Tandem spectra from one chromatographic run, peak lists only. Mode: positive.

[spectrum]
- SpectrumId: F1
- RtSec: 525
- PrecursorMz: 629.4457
n,ProductMz,rel. int.
1,115.0786,8
2,117.0935,3
3,325.2029,4
4,337.1131,3
5,387.2357,3
6,445.2881,3
7,503.3291,2
8,603.4176,5
9,626.4211,100
10,626.9247,63
11,627.4244,36
12,627.9273,11

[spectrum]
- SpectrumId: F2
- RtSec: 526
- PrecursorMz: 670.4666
n,ProductMz,rel. int.
1,117.0928,1
2,175.1341,1
3,215.1490,1
4,233.1766,1
5,325.2042,2
6,331.2053,1
7,365.1399,2
8,366.1480,1
9,389.2538,1
10,447.3024,1
11,563.3825,1
12,621.4274,1
13,667.4135,1
14,668.4133,1
15,668.4712,1
16,670.4661,100

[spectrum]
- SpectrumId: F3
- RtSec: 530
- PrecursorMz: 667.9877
n,ProductMz,rel. int.
1,115.0787,16
2,117.0918,20
3,175.1348,15
4,233.1821,16
5,325.2028,53
6,365.1443,100
7,366.1395,18
8,371.2407,14
9,389.2558,35
10,407.2141,18
11,447.3055,26
12,459.3322,14
13,505.3482,18
14,621.4333,14
15,664.4733,16
16,665.3983,13
17,665.4449,15
18,665.5074,14

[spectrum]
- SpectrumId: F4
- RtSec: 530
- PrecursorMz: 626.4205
n,ProductMz,rel. int.
1,325.2066,2
2,351.9649,1
3,415.9797,1
4,416.9735,1
5,456.9967,1
6,457.9958,1
7,477.0073,2
8,477.9985,2
9,478.9965,4
10,540.0134,2
11,541.0137,10
12,542.0190,3
13,559.0282,3
14,622.0355,3
15,623.0413,100
16,623.3865,2
17,624.0421,25
18,626.4203,18

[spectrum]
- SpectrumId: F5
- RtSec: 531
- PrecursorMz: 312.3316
n,ProductMz,rel. int.
1,88.0767,5
2,105.0351,39
3,149.0607,100
4,312.3306,96

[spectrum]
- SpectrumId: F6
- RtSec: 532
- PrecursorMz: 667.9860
n,ProductMz,rel. int.
1,115.0786,21
2,157.1059,11
3,187.0244,12
4,215.0212,35
5,233.0350,19
6,325.2022,59
7,365.1424,100
8,366.1441,19
9,387.2439,14
10,389.2493,10
11,445.2792,15
12,447.3042,16
13,459.3332,22
14,505.3431,20
15,563.3876,19
16,564.3855,11
17,664.4782,23
18,665.4143,17

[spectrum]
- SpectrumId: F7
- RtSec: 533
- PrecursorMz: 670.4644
n,ProductMz,rel. int.
1,115.0787,2
2,169.0154,1
3,197.0088,3
4,215.0218,4
5,225.0795,1
6,325.2060,6
7,365.1418,9
8,366.1468,3
9,407.2097,2
10,447.3019,1
11,505.3495,2
12,619.4120,1
13,667.1016,1
14,667.4064,4
15,668.4230,2
16,668.5067,1
17,668.9482,1
18,670.4631,100

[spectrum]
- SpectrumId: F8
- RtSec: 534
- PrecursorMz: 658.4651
n,ProductMz,rel. int.
1,115.0772,70
2,117.0927,15
3,175.1372,13
4,311.1884,11
5,329.2021,10
6,331.2162,12
7,387.2413,20
8,389.2546,19
9,445.2842,21
10,447.2959,9
11,503.3264,10
12,505.3429,16
13,561.3699,13
14,621.4265,13
15,632.4400,9
16,655.4396,100
17,655.9445,96
18,656.4432,47

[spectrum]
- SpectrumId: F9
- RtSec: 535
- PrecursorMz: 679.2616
n,ProductMz,rel. int.
1,108.0867,2
2,117.0912,3
3,157.1254,2
4,175.1351,4
5,229.0398,2
6,311.2934,1
7,337.1096,51
8,338.1134,9
9,365.1402,100
10,366.1440,24
11,367.1476,3
12,676.4443,1
13,677.3964,1
14,677.4716,2

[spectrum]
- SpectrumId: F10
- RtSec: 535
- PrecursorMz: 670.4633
n,ProductMz,rel. int.
1,97.0702,2
2,169.0166,4
3,197.0124,3
4,215.0183,4
5,325.2026,14
6,326.2064,5
7,337.1078,2
8,365.1404,21
9,366.1484,6
10,407.2115,3
11,667.4185,10
12,667.4882,4
13,667.7509,2
14,668.4508,6
15,668.9550,2
16,670.4654,100

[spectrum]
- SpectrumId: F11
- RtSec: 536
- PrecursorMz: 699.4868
n,ProductMz,rel. int.
1,99.0746,1
2,117.0918,2
3,157.1086,1
4,175.1342,1
5,233.1784,1
6,311.3038,1
7,313.1987,1
8,331.2177,1
9,384.3359,1
10,389.2511,2
11,447.2998,1
12,459.3314,1
13,487.3408,1
14,505.3398,1
15,563.3723,1
16,621.4191,1
17,697.4577,1
18,699.4852,100

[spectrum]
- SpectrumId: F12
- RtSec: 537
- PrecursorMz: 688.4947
n,ProductMz,rel. int.
1,99.0833,24
2,117.0926,85
3,157.1043,25
4,175.1359,76
5,186.1265,21
6,233.1785,32
7,313.2045,49
8,331.2155,40
9,389.2556,100
10,447.3015,84
11,505.3416,79
12,506.3447,26
13,563.3812,63
14,564.3936,20
15,621.4254,44
16,622.4337,20
17,679.4689,53
18,680.4711,20

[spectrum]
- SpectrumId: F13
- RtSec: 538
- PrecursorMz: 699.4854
n,ProductMz,rel. int.
1,99.0850,1
2,117.0924,1
3,175.1355,1
4,233.1782,1
5,389.2580,1
6,447.2993,1
7,505.3431,1
8,506.3420,1
9,563.3839,1
10,621.4316,1
11,679.4654,1
12,699.4853,100

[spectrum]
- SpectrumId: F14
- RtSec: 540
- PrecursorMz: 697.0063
n,ProductMz,rel. int.
1,99.0801,26
2,117.0933,80
3,157.1054,47
4,175.1343,54
5,186.1263,24
6,233.1781,32
7,331.2169,23
8,371.2481,26
9,389.2569,100
10,447.2990,81
11,505.3461,76
12,563.3868,59
13,621.4257,34
14,622.4340,24
15,679.4670,27
16,693.4689,42
17,694.4588,26
18,695.4755,30

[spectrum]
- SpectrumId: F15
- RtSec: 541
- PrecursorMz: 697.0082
n,ProductMz,rel. int.
1,108.0873,30
2,117.0933,56
3,157.1049,34
4,175.1348,48
5,186.1274,40
6,233.1765,42
7,337.1045,34
8,384.3304,87
9,389.2547,85
10,401.3550,32
11,445.2791,36
12,447.2970,100
13,505.3417,95
14,506.3469,31
15,563.3872,65
16,621.4196,62
17,622.4254,47
18,679.4683,50

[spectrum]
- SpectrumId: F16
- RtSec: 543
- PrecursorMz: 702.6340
n,ProductMz,rel. int.
1,355.3047,5
2,356.3105,1
3,365.1409,8
4,384.3303,28
5,385.3343,7
6,386.3431,2
7,401.3567,15
8,402.3622,3
9,665.6072,10
10,666.6080,5
11,667.6093,1
12,698.9769,15
13,699.4839,100
14,699.9862,72
15,700.4876,36
16,700.9871,11

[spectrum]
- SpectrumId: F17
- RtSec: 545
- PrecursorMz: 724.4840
n,ProductMz,rel. int.
1,131.0730,65
2,164.0951,60
3,177.1232,55
4,593.3401,90
5,621.3309,100
6,622.3267,63
7,721.4934,74

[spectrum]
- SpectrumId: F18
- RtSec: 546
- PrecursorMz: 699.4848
n,ProductMz,rel. int.
1,115.0775,2
2,117.0935,2
3,175.1352,1
4,337.1054,2
5,355.3083,2
6,384.3318,21
7,385.3352,5
8,401.3587,11
9,402.3611,3
10,505.3429,1
11,665.6034,6
12,666.6116,2
13,696.4210,1
14,697.4384,1
15,697.9707,3
16,699.4835,100

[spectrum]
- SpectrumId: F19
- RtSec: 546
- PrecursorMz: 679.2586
n,ProductMz,rel. int.
1,99.0832,2
2,108.0876,4
3,115.0773,3
4,117.0935,5
5,157.1245,2
6,175.1330,2
7,233.1747,2
8,337.1089,43
9,338.1118,9
10,364.3626,2
11,365.1407,100
12,366.1435,19
13,367.1458,3
14,381.3899,10
15,382.3943,2
16,645.6364,10
17,646.6387,3
18,677.4532,7

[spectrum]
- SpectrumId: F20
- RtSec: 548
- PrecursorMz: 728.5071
n,ProductMz,rel. int.
1,99.0831,1
2,117.0932,2
3,175.1374,1
4,186.1307,1
5,215.1449,1
6,313.2035,1
7,337.1089,1
8,389.2571,1
9,447.2981,2
10,505.3386,1
11,563.3803,1
12,621.4252,1
13,724.9726,5
14,725.4898,3
15,725.9783,1
16,728.5064,100

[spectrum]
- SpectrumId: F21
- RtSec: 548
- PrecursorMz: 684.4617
n,ProductMz,rel. int.
1,87.0465,3
2,115.0763,5
3,365.1462,3
4,366.1425,5
5,367.1465,3
6,381.3884,11
7,387.2419,3
8,389.2578,3
9,447.2948,2
10,505.3441,3
11,645.6357,8
12,646.6375,3
13,661.4575,4
14,661.9634,3
15,679.4698,3
16,680.9530,7
17,681.4576,4
18,684.4611,100

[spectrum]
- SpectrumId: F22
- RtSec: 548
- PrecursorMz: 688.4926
n,ProductMz,rel. int.
1,115.0761,14
2,117.0912,4
3,175.1356,5
4,311.1841,3
5,387.2471,9
6,445.2849,7
7,447.2979,4
8,503.3291,4
9,561.3704,5
10,619.4142,3
11,621.4313,5
12,662.4695,5
13,679.4828,3
14,684.4620,6
15,684.9630,100
16,685.4647,74
17,685.9642,26
18,686.4673,9

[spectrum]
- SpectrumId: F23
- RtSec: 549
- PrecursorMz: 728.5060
n,ProductMz,rel. int.
1,117.0922,1
2,157.1067,1
3,175.1369,1
4,186.1275,1
5,233.1802,1
6,244.1688,1
7,313.2013,1
8,389.2534,1
9,447.2984,2
10,505.3451,1
11,563.3806,1
12,621.4250,1
13,679.4722,1
14,724.9763,1
15,725.4728,1
16,728.5062,100

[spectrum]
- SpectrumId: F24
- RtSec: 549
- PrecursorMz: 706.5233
n,ProductMz,rel. int.
1,87.0458,12
2,99.0813,7
3,108.0873,29
4,115.0778,16
5,117.0932,37
6,137.1104,15
7,157.1252,18
8,166.1303,6
9,175.1351,32
10,176.1397,6
11,233.1778,16
12,365.1397,100
13,366.1436,16
14,425.3197,5
15,702.9664,18
16,703.4619,13
17,703.5420,12
18,704.5455,6

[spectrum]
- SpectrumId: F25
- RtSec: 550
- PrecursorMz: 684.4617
n,ProductMz,rel. int.
1,115.0780,4
2,295.0152,2
3,337.1115,3
4,338.1134,1
5,365.1396,3
6,366.1445,4
7,367.1467,3
8,381.3896,7
9,382.3950,2
10,389.2539,1
11,445.2780,2
12,645.6351,7
13,646.6445,2
14,661.4553,5
15,661.9553,3
16,680.9524,6
17,681.4498,3
18,684.4611,100

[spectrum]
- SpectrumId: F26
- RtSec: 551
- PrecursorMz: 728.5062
n,ProductMz,rel. int.
1,117.0931,1
2,157.1056,1
3,175.1357,1
4,186.1252,1
5,233.1775,1
6,313.2039,1
7,331.2131,1
8,389.2574,2
9,447.2964,1
10,505.3428,1
11,563.3833,1
12,621.4246,1
13,679.4669,1
14,724.9780,1
15,725.4767,1
16,728.5057,100

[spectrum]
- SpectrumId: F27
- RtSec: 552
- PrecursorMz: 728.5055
n,ProductMz,rel. int.
1,117.0926,2
2,157.1082,1
3,175.1361,1
4,186.1240,1
5,233.1775,1
6,331.2061,1
7,337.1092,1
8,389.2584,2
9,447.2996,1
10,505.3434,1
11,563.3807,2
12,621.4283,1
13,679.4708,1
14,724.9781,1
15,728.5059,100

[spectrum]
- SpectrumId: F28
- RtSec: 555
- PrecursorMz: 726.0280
n,ProductMz,rel. int.
1,115.0775,72
2,117.0924,82
3,157.1238,56
4,175.1348,97
5,186.1234,58
6,331.2167,50
7,337.1073,92
8,389.2607,68
9,390.2619,43
10,445.2822,54
11,447.2963,89
12,505.3407,94
13,563.3875,89
14,621.4267,57
15,622.4312,45
16,679.4666,68
17,723.4099,100
18,724.4774,90

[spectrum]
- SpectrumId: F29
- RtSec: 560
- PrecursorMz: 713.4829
n,ProductMz,rel. int.
1,115.0766,3
2,117.0940,3
3,157.1251,2
4,329.1965,2
5,337.1096,2
6,387.2414,3
7,389.2586,2
8,445.2834,2
9,447.3010,2
10,503.3242,2
11,561.3703,2
12,563.3802,2
13,621.4222,2
14,677.4530,2
15,690.4792,3
16,690.9813,3
17,711.4438,3
18,713.4807,100

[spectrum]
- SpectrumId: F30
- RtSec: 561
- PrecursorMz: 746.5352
n,ProductMz,rel. int.
1,115.0764,28
2,117.0926,92
3,157.1061,37
4,157.1254,35
5,175.1353,79
6,186.1255,44
7,233.1777,47
8,331.2134,48
9,389.2570,100
10,447.2994,88
11,448.3006,31
12,505.3425,89
13,563.3822,74
14,564.3860,29
15,621.4238,60
16,622.4276,31
17,679.4686,56
18,737.5112,45

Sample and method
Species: Homo sapiens
Acquired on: maXis
Study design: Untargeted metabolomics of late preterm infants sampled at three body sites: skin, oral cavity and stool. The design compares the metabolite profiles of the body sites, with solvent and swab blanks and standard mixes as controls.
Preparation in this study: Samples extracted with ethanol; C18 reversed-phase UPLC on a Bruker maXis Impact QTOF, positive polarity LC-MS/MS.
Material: skin swab
Clinical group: healthy late preterm infant
Method: C18 RP-UPLC maXis Impact positive mode
